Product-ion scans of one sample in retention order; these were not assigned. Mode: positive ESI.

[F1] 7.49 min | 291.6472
125.001 164
161.096 113
181.031 115
184.071 128
203.108 119
233.158 135
234.159 102
240.100 131
249.185 999
250.188 262

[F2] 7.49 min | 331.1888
77.005 225
122.069 153
155.023 208
217.161 191
261.142 264
267.147 153
276.154 221
306.849 157
329.151 157
331.191 999

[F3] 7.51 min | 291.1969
82.947 242
161.096 193
173.096 134
219.141 183
233.150 147
243.149 170
249.187 999
250.184 328
275.092 124
291.200 920

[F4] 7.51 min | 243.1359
111.119 99
123.112 87
130.890 111
132.962 129
161.017 117
167.088 120
197.015 105
200.109 108
224.134 96
243.136 999

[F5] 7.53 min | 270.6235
111.122 638
136.931 638
156.148 521
172.955 659
190.966 999
192.964 691
228.980 638
232.004 521
251.202 786
262.060 606

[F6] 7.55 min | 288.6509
81.070 209
104.106 187
125.001 289
157.019 185
184.075 999
193.052 195
240.101 581
256.005 458
258.002 228
272.991 190

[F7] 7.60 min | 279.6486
86.100 237
104.106 338
133.066 267
136.931 274
154.943 350
162.949 251
167.048 221
180.962 221
184.077 999
240.100 276

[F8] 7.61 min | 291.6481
86.098 396
104.109 533
119.085 235
162.947 341
180.959 235
184.074 999
185.073 251
192.957 282
240.099 419
249.192 262

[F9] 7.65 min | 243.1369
77.007 116
101.060 98
126.066 185
143.051 131
154.056 171
181.924 131
185.985 200
197.020 109
224.142 116
243.134 999

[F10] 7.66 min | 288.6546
104.108 374
154.940 299
161.013 242
167.046 238
184.073 761
185.074 352
233.001 308
240.100 999
268.144 559
277.157 414

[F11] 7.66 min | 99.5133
78.002 240
79.002 314
82.999 296
87.004 364
88.008 999
95.031 142
96.010 734
97.010 629
97.026 253
98.007 271

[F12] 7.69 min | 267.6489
86.098 291
118.922 165
125.001 322
166.065 186
180.956 140
181.027 145
184.072 999
185.077 151
216.983 100
240.100 846

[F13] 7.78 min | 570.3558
86.098 77
104.109 328
125.001 96
146.984 70
184.074 829
185.075 54
186.081 70
552.347 79
568.334 78
570.354 999

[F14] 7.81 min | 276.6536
86.098 513
104.106 770
112.992 935
131.000 623
166.063 449
184.072 999
198.971 715
199.973 422
240.031 440
258.027 403

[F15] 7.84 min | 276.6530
86.099 211
112.990 218
158.038 340
180.956 351
184.074 999
196.924 281
198.967 348
210.971 348
240.106 337
258.037 289

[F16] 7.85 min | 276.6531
104.109 631
158.148 376
162.950 368
163.019 376
166.061 436
167.046 406
184.071 999
198.972 473
228.981 751
267.848 511

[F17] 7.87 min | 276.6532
133.101 322
158.042 338
172.953 354
176.807 346
184.077 999
198.973 322
240.099 637
258.821 409
274.034 338
275.129 433

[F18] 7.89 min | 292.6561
104.105 399
112.992 244
154.941 253
184.074 676
216.980 253
221.120 253
240.100 999
254.125 267
263.119 249
271.201 258

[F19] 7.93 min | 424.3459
122.104 754
184.074 791
192.886 735
265.138 754
286.161 999
321.209 773
328.979 735
359.205 923
361.665 961
416.763 810

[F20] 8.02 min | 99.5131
78.998 240
79.020 335
87.004 170
88.004 198
88.023 358
96.010 834
96.033 245
97.009 999
97.029 273
98.009 457

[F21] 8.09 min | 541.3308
86.098 293
104.107 985
146.983 207
180.960 87
184.075 156
339.293 155
485.266 957
486.264 86
498.999 98
541.329 999

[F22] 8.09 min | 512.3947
104.109 84
125.001 76
166.062 27
184.074 999
185.075 42
255.231 153
312.291 292
313.293 73
510.358 398
512.396 367

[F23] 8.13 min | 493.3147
86.099 20
104.109 108
125.001 22
184.074 278
185.077 16
258.115 19
414.949 15
479.324 19
490.371 18
493.315 999

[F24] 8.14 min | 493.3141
101.022 17
104.108 118
125.000 57
171.066 28
184.074 247
381.188 38
412.345 19
457.517 16
478.333 23
493.311 999

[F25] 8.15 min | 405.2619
83.088 84
130.052 97
150.042 88
154.999 104
157.068 127
207.131 97
326.962 93
340.118 95
357.231 106
405.263 999

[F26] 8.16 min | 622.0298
243.942 48
245.934 86
247.932 79
274.930 49
277.220 49
288.930 51
393.974 49
455.985 47
540.000 179
622.029 999

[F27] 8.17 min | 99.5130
78.004 270
79.000 280
83.002 189
87.005 591
88.004 963
96.012 229
97.009 999
97.029 173
98.004 357

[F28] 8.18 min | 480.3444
86.098 260
104.106 355
105.114 165
184.070 320
189.090 152
213.895 181
239.238 187
477.319 178
478.332 140
480.343 999

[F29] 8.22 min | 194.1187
83.023 154
100.991 121
123.047 150
135.049 282
140.952 157
150.945 117
159.993 190
170.983 132
192.014 135
194.120 999

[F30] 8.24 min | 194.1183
83.022 211
133.972 135
135.040 386
136.052 234
149.961 121
151.104 104
151.971 115
169.997 101
170.052 104
194.116 999

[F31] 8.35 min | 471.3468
80.947 194
166.947 171
192.031 243
217.159 261
260.155 279
266.938 171
368.667 180
404.770 171
425.335 347
471.349 999

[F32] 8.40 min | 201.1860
86.964 166
89.059 311
90.049 149
103.075 369
159.142 178
169.961 216
177.960 211
178.975 162
179.988 207
201.184 999

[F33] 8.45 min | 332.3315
79.002 143
91.056 265
113.083 119
140.148 131
186.074 143
236.969 173
240.268 453
249.020 113
270.104 116
332.330 999

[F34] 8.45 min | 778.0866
97.992 202
207.014 211
254.970 192
345.160 192
371.728 188
390.948 188
568.975 183
659.054 229
694.000 999
736.044 747

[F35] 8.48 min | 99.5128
78.000 121
79.001 112
79.998 93
87.004 425
88.003 343
88.025 128
89.002 182
96.010 273
97.010 999
98.010 350

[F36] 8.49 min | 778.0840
268.007 127
317.938 141
431.332 162
596.008 197
643.265 130
693.994 999
694.986 307
736.027 262
737.031 162
778.089 289

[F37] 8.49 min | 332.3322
91.055 237
211.062 68
227.208 62
229.886 62
240.269 182
266.872 103
273.193 68
289.941 75
314.088 92
332.330 999

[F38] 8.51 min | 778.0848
120.080 264
121.085 370
242.151 230
267.150 213
470.021 230
541.981 247
693.997 999
736.027 587
774.985 217
778.080 446

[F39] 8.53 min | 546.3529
86.096 82
104.110 57
146.982 556
184.073 164
341.306 359
487.275 244
526.993 72
537.005 66
543.864 82
546.351 999

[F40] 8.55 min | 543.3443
86.096 209
104.106 263
146.983 999
240.101 172
341.303 723
487.278 452
488.287 182
498.486 142
516.516 147
543.347 391

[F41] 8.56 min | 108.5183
77.003 274
78.000 225
78.999 302
87.004 999
96.008 654
97.012 260
98.017 471
99.015 302
104.019 281
105.015 563

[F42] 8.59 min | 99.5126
78.999 506
84.950 145
87.963 60
88.004 434
88.057 145
89.002 472
97.010 999
97.035 162
98.008 298

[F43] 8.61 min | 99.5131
77.998 140
79.000 149
87.005 641
88.006 510
93.898 93
96.009 249
97.011 999
98.010 448

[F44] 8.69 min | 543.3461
86.098 223
104.107 999
146.982 165
180.958 65
296.949 56
341.307 201
487.277 634
488.284 101
506.363 63
543.347 586

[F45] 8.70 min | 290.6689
104.106 999
136.932 479
149.127 357
184.072 723
196.930 487
198.967 430
215.110 366
240.102 471
256.006 479
282.162 650

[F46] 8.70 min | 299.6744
85.099 322
86.099 258
112.990 350
118.920 262
162.947 330
184.074 794
210.971 238
211.976 222
291.172 677
299.677 999

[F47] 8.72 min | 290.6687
86.097 555
104.108 810
118.923 466
138.937 644
184.078 999
192.956 755
198.964 588
209.086 533
229.040 544
233.063 488

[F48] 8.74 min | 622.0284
104.108 63
184.075 681
185.076 46
248.918 65
289.943 57
477.989 108
540.006 60
558.020 67
620.397 86
622.030 999

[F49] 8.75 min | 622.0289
86.099 39
124.998 40
184.074 454
212.915 42
248.921 43
331.955 65
475.996 42
540.005 73
620.390 40
622.030 999

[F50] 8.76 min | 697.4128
104.106 31
170.054 39
184.072 102
271.148 48
475.135 40
588.677 35
625.325 31
694.484 39
695.472 46
697.417 999

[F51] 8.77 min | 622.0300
125.000 48
184.073 449
227.928 38
245.936 52
285.957 36
311.945 35
411.986 33
540.007 137
620.399 41
622.030 999

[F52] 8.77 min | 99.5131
78.998 120
79.998 88
80.013 93
83.996 81
87.002 78
88.005 186
89.003 282
96.010 343
97.010 999
98.009 392

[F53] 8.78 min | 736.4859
104.108 104
183.046 109
184.075 172
192.958 104
199.064 125
329.151 104
405.351 133
507.279 107
546.358 130
736.488 999

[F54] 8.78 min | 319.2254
115.073 178
172.088 124
204.052 167
211.203 102
214.963 124
216.934 143
246.155 108
273.230 105
285.244 199
319.227 999

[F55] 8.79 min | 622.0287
184.075 211
186.962 44
243.941 58
267.942 65
288.934 48
393.970 72
455.985 55
540.011 62
558.016 70
622.032 999

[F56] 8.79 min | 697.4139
184.074 140
206.030 14
256.942 15
279.971 15
287.110 36
331.901 16
464.903 17
693.469 25
694.474 28
697.412 999

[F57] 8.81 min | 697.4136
140.897 40
169.100 43
184.072 370
253.110 38
396.977 58
468.167 40
657.266 44
694.455 49
695.307 41
697.414 999

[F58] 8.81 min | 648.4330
121.062 77
147.085 85
184.074 373
233.192 119
277.219 106
278.215 72
579.376 80
603.411 70
631.399 91
648.436 999

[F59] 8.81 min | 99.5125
77.999 120
78.999 107
87.004 272
88.004 251
89.004 160
95.997 88
96.010 115
97.010 999
97.939 77
98.010 246

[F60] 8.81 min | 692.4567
104.104 172
133.094 135
147.079 149
155.106 109
184.072 527
257.146 129
277.219 475
291.265 126
474.287 132
692.458 999

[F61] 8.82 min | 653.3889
88.048 21
135.930 25
178.830 27
184.074 23
207.136 25
228.092 36
271.113 23
622.171 22
650.449 48
653.387 999

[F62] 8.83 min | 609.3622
184.075 115
227.088 28
252.964 23
342.897 22
386.770 25
560.021 25
606.413 38
606.859 20
607.410 22
609.362 999

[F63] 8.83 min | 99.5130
76.937 101
78.998 180
79.996 204
87.005 470
88.004 323
88.026 250
89.002 211
96.012 82
97.011 999
98.008 262

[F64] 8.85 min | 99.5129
79.000 331
79.997 299
87.006 590
88.005 622
88.024 288
89.001 171
96.016 203
97.010 999
98.007 594

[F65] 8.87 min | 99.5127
79.000 339
80.971 66
81.960 71
87.004 87
88.004 413
89.003 194
90.008 76
96.009 362
97.011 999
98.001 112

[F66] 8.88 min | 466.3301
142.028 63
185.866 68
225.167 68
285.833 66
294.313 211
295.317 148
352.921 68
392.287 75
445.333 63
466.326 999

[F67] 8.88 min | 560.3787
90.063 189
119.085 106
205.111 156
233.195 113
277.215 191
283.195 111
325.854 104
515.354 108
516.863 106
560.376 999

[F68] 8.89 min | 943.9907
112.084 160
227.100 219
313.233 173
369.182 160
654.045 303
746.488 160
759.014 156
826.950 156
881.878 308
943.995 999

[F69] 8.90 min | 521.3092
104.107 162
117.072 24
124.999 38
138.099 23
177.126 23
184.074 775
185.077 44
341.303 28
506.359 34
521.310 999

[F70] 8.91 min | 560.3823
89.062 182
121.066 204
147.056 201
160.004 163
207.114 159
311.178 151
321.238 220
383.062 201
498.484 163
560.377 999

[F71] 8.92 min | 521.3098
87.953 22
104.106 139
125.000 86
184.075 467
341.309 25
368.977 23
498.488 47
507.495 23
519.340 23
521.311 999

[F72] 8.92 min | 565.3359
140.046 35
284.886 31
303.232 30
319.105 31
335.145 32
377.909 30
406.963 39
490.363 52
506.255 36
565.338 999

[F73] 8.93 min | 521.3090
104.108 69
125.000 48
184.074 329
185.077 34
223.178 23
385.197 23
498.993 20
506.370 48
507.496 56
521.309 999

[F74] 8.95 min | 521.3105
104.108 162
125.000 61
140.902 50
177.019 47
184.075 759
215.059 49
426.319 48
498.488 83
507.495 69
521.309 999

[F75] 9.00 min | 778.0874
184.075 189
228.923 115
288.992 95
348.013 124
693.993 999
695.017 106
696.024 154
735.968 121
736.039 301
737.035 119

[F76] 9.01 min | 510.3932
104.108 591
105.109 124
125.002 113
184.072 509
240.099 164
289.070 71
455.814 74
508.270 96
508.377 815
510.388 999

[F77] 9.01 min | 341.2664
95.091 111
127.041 79
165.081 90
169.069 81
176.992 79
182.164 79
253.843 87
258.163 79
339.293 116
341.266 999

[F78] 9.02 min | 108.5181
78.000 220
85.007 458
87.005 999
88.004 339
96.009 765
97.010 609
97.029 192
98.012 550
99.954 211
106.016 669

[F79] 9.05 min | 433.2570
98.975 109
131.077 131
135.002 87
163.088 91
265.245 95
266.834 104
343.692 98
376.300 91
394.161 95
433.256 999

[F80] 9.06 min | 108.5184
77.998 453
87.006 752
87.029 227
88.008 247
95.016 242
96.010 999
98.012 330
99.003 288
99.017 299
106.013 216

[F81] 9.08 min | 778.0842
83.026 115
86.098 137
133.089 113
184.074 206
297.931 195
385.778 102
444.802 95
693.990 999
736.035 323
778.089 102

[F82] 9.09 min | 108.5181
75.944 149
87.004 846
88.004 377
89.007 168
95.011 142
96.011 313
96.033 160
97.014 224
98.013 999
106.032 227

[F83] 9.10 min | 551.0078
115.965 274
117.959 369
242.859 266
321.929 304
526.992 553
527.992 703
528.506 386
528.980 373
536.994 999
537.988 321

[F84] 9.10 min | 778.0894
129.099 201
155.984 114
370.439 114
561.989 144
657.354 120
694.000 999
694.981 212
695.022 96
736.040 317
737.907 103

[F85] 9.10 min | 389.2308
81.068 158
82.946 150
121.106 162
145.010 158
149.026 229
322.969 162
348.878 204
368.292 158
373.213 154
389.230 999

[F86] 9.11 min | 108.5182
78.000 364
86.007 624
87.004 999
95.014 180
96.010 739
97.013 410
98.014 475
105.016 191
107.014 172

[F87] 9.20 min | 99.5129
79.002 198
79.999 127
82.998 105
85.995 99
87.005 462
88.005 754
89.003 270
96.010 256
97.009 999
98.002 96

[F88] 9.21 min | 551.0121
115.962 238
117.958 256
133.977 611
184.074 245
250.912 300
527.991 999
528.990 307
536.999 662
537.499 245
537.995 673

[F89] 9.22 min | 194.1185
125.964 162
135.044 407
135.925 106
137.093 82
138.071 48
153.048 80
164.964 88
170.951 104
178.987 88
194.117 999

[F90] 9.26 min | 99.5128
78.001 61
82.998 45
86.981 55
87.005 222
88.005 388
88.024 49
89.003 224
96.008 123
97.011 999
98.003 88

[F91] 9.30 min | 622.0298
125.000 100
184.075 999
245.938 34
329.962 34
413.977 34
415.964 35
540.005 72
619.438 105
620.443 108
622.029 893

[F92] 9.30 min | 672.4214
91.057 230
124.090 175
146.983 216
184.074 557
311.131 184
380.700 184
412.261 180
489.348 617
492.799 184
672.417 999

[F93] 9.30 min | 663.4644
125.001 215
184.075 999
185.068 173
260.905 93
376.859 131
553.601 111
571.177 100
650.443 131
659.322 117
663.458 859

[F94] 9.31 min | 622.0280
125.000 22
184.074 519
185.078 32
227.920 27
245.938 48
477.988 21
540.004 48
619.444 254
620.439 68
622.031 999

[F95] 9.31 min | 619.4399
124.999 73
184.074 999
246.922 65
247.935 62
393.969 104
475.994 69
477.995 65
540.003 97
558.003 77
619.438 501

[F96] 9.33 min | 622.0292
184.075 260
212.919 28
229.920 50
267.945 28
393.973 24
477.996 34
540.005 97
619.438 145
620.441 99
622.029 999

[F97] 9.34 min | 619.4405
184.073 935
225.934 345
226.919 242
228.913 199
232.923 345
267.947 242
287.944 240
455.992 326
540.002 549
619.444 999

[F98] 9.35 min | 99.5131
78.999 120
79.023 118
79.999 80
87.006 329
88.006 945
97.011 999
98.007 315

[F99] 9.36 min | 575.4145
204.976 67
229.027 65
230.979 65
293.207 95
357.324 77
381.154 70
450.764 86
537.016 97
538.035 69
575.414 999

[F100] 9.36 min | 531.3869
89.030 39
123.080 42
184.072 39
210.969 50
234.029 52
257.150 41
303.192 66
439.087 52
454.436 45
531.387 999

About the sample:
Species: Homo sapiens
Instrument: maXis 4G
Preparation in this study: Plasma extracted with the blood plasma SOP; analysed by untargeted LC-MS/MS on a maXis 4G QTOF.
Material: blood plasma
Clinical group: healthy
Project: Nobel twin study blood plasma
